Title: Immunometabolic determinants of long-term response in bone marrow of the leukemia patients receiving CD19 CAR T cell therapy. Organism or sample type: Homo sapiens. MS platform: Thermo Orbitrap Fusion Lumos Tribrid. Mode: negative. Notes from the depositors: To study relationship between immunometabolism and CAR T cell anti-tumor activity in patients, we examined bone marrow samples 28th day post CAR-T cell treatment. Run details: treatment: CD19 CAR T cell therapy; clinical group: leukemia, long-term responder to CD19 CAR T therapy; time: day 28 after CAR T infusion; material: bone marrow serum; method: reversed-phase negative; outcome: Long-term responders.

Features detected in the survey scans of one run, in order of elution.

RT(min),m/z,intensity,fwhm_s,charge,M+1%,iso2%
10.37,607.022,2.8e5,8,-,-,-
10.37,833.604,2.2e5,10,-,-,-
10.37,521.044,2.0e5,4,-,-,-
10.38,389.270,4.0e5,11,-,-,-
10.38,372.143,3.4e5,14,-,-,-
10.38,951.491,3.0e5,55,1,81,-
10.38,771.572,2.8e5,12,-,-,-
10.38,490.786,2.0e5,12,-,-,-
10.39,192.929,1.2e6,94,-,-,-
10.39,391.840,7.0e5,44,-,-,-
10.39,505.354,5.9e5,2,-,-,-
10.39,393.836,4.0e5,43,-,-,-
10.39,293.179,3.1e5,26,-,-,-
10.39,104.929,3.1e5,61,-,-,-
10.39,258.981,2.5e5,6,-,-,-
10.39,173.003,2.4e5,5,-,-,-
10.40,599.035,3.0e5,9,-,-,-
10.40,575.034,2.0e5,8,-,-,-
10.41,461.328,3.4e5,19,-,-,-
10.41,331.020,2.7e5,27,-,-,-
10.41,548.999,2.6e5,6,-,-,-
10.42,146.923,1.0e6,89,-,-,-
10.42,441.037,2.6e5,3,-,-,-
10.43,537.416,1.1e6,2,-,-,-
10.43,425.328,4.0e5,13,-,-,-
10.45,571.041,2.4e5,15,-,-,-
10.45,647.015,2.0e5,5,-,-,-
10.46,558.334,5.6e5,12,-,-,-
10.46,525.037,2.6e5,11,-,-,-
10.47,365.270,1.2e6,4,-,-,-
10.47,636.350,7.0e5,14,-,-,-
10.47,102.934,6.5e5,89,-,-,-
10.47,590.347,5.0e5,5,-,-,-
10.47,717.293,4.7e5,18,1,57,-
10.47,489.359,3.0e5,2,-,-,-
10.47,400.987,2.7e5,13,-,-,-
10.47,621.038,2.5e5,4,-,-,-
10.47,581.005,2.4e5,5,-,-,-
10.48,341.270,5.9e5,2,-,-,-
10.48,716.294,4.4e5,11,-,-,-
10.48,466.362,2.8e5,4,-,-,-
10.48,872.562,2.7e5,12,-,-,-
10.48,192.989,2.7e5,9,-,-,-
10.48,952.497,2.6e5,5,-,-,-
10.48,764.524,2.6e5,10,-,-,-
10.48,855.659,2.2e5,14,-,-,-
10.49,392.838,7.2e5,39,-,-,-
10.49,194.924,5.2e5,84,-,-,-
10.50,369.301,4.5e5,4,-,-,-
10.50,714.509,3.1e5,11,-,-,-
10.50,617.025,2.7e5,8,-,-,-
10.50,503.034,2.3e5,6,-,-,-
10.51,342.855,1.1e6,60,-,-,-
10.51,640.293,3.6e5,15,-,-,-
10.51,329.902,2.4e5,15,-,-,-
10.51,541.051,2.3e5,5,-,-,-
10.51,514.996,2.1e5,10,-,-,-
10.52,437.328,3.3e5,6,-,-,-
10.52,375.026,2.4e5,12,-,-,-
10.54,353.270,3.5e5,3,-,-,-
10.54,599.035,2.9e5,5,-,-,-
10.54,607.022,2.8e5,14,-,-,-
10.54,507.224,2.5e5,6,-,-,-
10.55,341.857,1.1e6,50,-,-,-
10.55,343.853,3.9e5,57,-,-,-
10.55,260.916,2.7e5,9,-,-,-
10.55,366.983,2.3e5,14,-,-,-
10.55,495.046,2.0e5,4,-,-,-
10.55,395.033,1.9e5,4,-,-,-
10.56,489.359,3.9e5,2,-,-,-
10.56,573.038,2.7e5,3,-,-,-
10.57,464.346,2.9e5,22,-,-,-
10.57,345.834,2.9e5,19,-,-,-
10.58,103.931,2.5e5,25,-,-,-
10.58,412.987,2.4e5,10,-,-,-
10.59,552.331,5.5e5,11,-,-,-
10.59,422.990,2.4e5,12,-,-,-
10.59,575.034,2.4e5,4,-,-,-
10.62,466.294,3.0e5,3,-,-,-
10.62,449.328,2.9e5,3,-,-,-
10.62,609.018,2.2e5,12,-,-,-
10.62,872.562,2.8e5,4,-,-,-
10.63,792.532,3.4e5,24,-,-,-
10.64,614.347,5.0e5,7,-,-,-
10.64,261.914,4.9e5,37,-,-,-
10.64,395.033,2.7e5,6,-,-,-
10.64,257.004,2.6e5,24,-,-,-
10.64,525.056,2.5e5,5,-,-,-
10.64,771.571,2.4e5,5,-,-,-
10.65,339.200,2.5e5,12,-,-,-
10.65,774.530,2.1e5,4,-,-,-
10.67,507.369,5.4e5,5,-,-,-
10.67,455.034,2.4e5,8,-,-,-
10.67,813.586,2.2e5,8,-,-,-
10.69,393.301,2.8e5,2,-,-,-
10.70,437.328,1.2e6,3,-,-,-
10.70,371.190,5.5e5,19,-,-,-
10.70,571.022,3.1e5,17,-,-,-
10.70,617.026,2.6e5,13,-,-,-
10.70,675.046,2.5e5,5,-,-,-
10.70,647.052,2.5e5,5,-,-,-
10.70,402.984,2.5e5,8,-,-,-
10.70,159.066,2.5e5,5,-,-,-
10.71,469.354,8.0e5,2,-,-,-
10.71,581.044,2.5e5,7,-,-,-
10.72,661.031,3.0e5,38,-,-,-
10.72,599.035,3.0e5,7,-,-,-
10.72,421.030,2.4e5,4,-,-,-
10.73,451.343,7.8e5,10,-,-,-
10.74,509.385,1.1e6,3,1,30,-
10.74,297.244,6.1e5,2,-,-,-
10.74,526.996,2.9e5,7,-,-,-
10.75,485.385,1.1e6,2,-,-,-
10.75,530.326,5.1e5,11,-,-,-
10.76,431.317,1.0e6,3,-,-,-
10.76,571.041,3.1e5,10,-,-,-
10.76,372.143,3.0e5,5,-,-,-
10.78,393.301,6.0e5,3,-,-,-
10.79,535.401,7.8e5,4,-,-,-
10.80,489.359,9.9e5,11,-,-,-
10.80,515.374,8.7e5,3,-,-,-
10.80,475.164,7.0e5,2,-,-,-
10.81,409.333,3.2e5,2,-,-,-
10.83,118.927,4.1e5,146,-,-,-
10.83,395.033,2.9e5,4,-,-,-
10.83,113.926,2.5e5,4,-,-,-
10.83,461.328,2.5e5,12,-,-,-
10.84,693.037,3.4e5,8,-,-,-
10.85,503.034,3.0e5,3,-,-,-
10.85,294.982,3.0e5,7,-,-,-
10.85,287.114,2.7e5,3,-,-,-
10.85,243.006,2.5e5,17,-,-,-
10.85,518.990,2.5e5,7,-,-,-
10.86,402.984,2.7e5,4,-,-,-
10.87,539.432,3.5e5,4,-,-,-
10.88,483.369,1.2e6,3,-,-,-
10.88,485.385,1.0e6,2,-,-,-
10.88,559.003,2.9e5,7,-,-,-
10.88,423.027,2.8e5,4,-,-,-
10.88,516.993,2.7e5,15,-,-,-
10.88,317.023,2.3e5,7,-,-,-
10.89,307.019,3.5e5,38,-,-,-
10.89,412.987,3.2e5,16,-,-,-
10.89,617.026,3.2e5,6,-,-,-
10.90,371.170,3.3e5,14,-,-,-
10.90,233.004,3.3e5,20,-,-,-
10.91,455.034,3.1e5,7,-,-,-
10.91,551.015,3.0e5,7,-,-,-
10.91,473.043,2.9e5,7,-,-,-
10.91,259.082,2.8e5,4,-,-,-
10.92,451.164,1.0e6,3,-,-,-
10.92,665.042,4.2e5,4,-,-,-
10.92,194.988,3.6e5,30,-,-,-
10.92,531.047,3.4e5,10,-,-,-
10.92,609.018,3.3e5,5,-,-,-
10.93,651.027,4.1e5,17,-,-,-
10.93,560.999,3.9e5,8,-,-,-
10.93,191.014,3.4e5,15,-,-,-
10.94,466.362,5.0e5,8,-,-,-
10.94,599.015,3.3e5,8,-,-,-
10.94,369.194,3.0e5,14,-,-,-
10.94,319.039,2.6e5,4,-,-,-
10.95,389.023,3.9e5,34,-,-,-
10.95,261.914,3.7e5,4,-,-,-
10.95,270.981,3.6e5,71,-,-,-
10.95,433.333,3.6e5,4,-,-,-
10.97,173.003,3.5e5,36,-,-,-
10.98,591.464,4.3e5,4,-,-,-
10.98,224.998,3.9e5,13,-,-,-
10.98,437.328,3.8e5,3,-,-,-
10.98,317.023,3.5e5,5,-,-,-
10.98,258.981,3.5e5,26,-,-,-
10.99,440.347,5.3e5,4,-,-,-
10.99,159.007,3.4e5,12,-,-,-
11.00,118.926,6.8e5,7,-,-,-
11.00,246.981,4.7e5,21,-,-,-
11.00,550.996,3.6e5,14,-,-,-
11.01,461.043,6.4e5,22,-,-,-
11.01,643.041,5.3e5,15,-,-,-
11.01,571.022,4.9e5,18,-,-,-
11.01,557.006,4.2e5,23,-,-,-
11.01,545.044,4.1e5,35,-,-,-
11.01,579.009,3.8e5,7,-,-,-
11.01,375.026,3.7e5,27,-,-,-
11.02,399.327,8.7e5,3,-,-,-
11.02,427.164,7.3e5,4,-,-,-
11.02,419.317,7.0e5,20,-,-,-
11.02,510.253,6.0e5,30,-,-,-
11.02,395.033,5.7e5,11,-,-,-
11.02,515.052,5.6e5,63,-,-,-
11.02,571.041,5.6e5,12,-,-,-
11.02,315.145,5.0e5,6,-,-,-
11.02,591.048,4.8e5,2,-,-,-
11.02,525.000,4.5e5,38,-,-,-
11.02,599.015,4.3e5,8,-,-,-
11.02,537.038,4.2e5,9,-,-,-
11.02,116.996,4.1e5,49,-,-,-
11.02,547.002,3.9e5,21,-,-,-
11.02,206.988,3.8e5,51,-,-,-
11.02,128.997,3.6e5,7,-,-,-
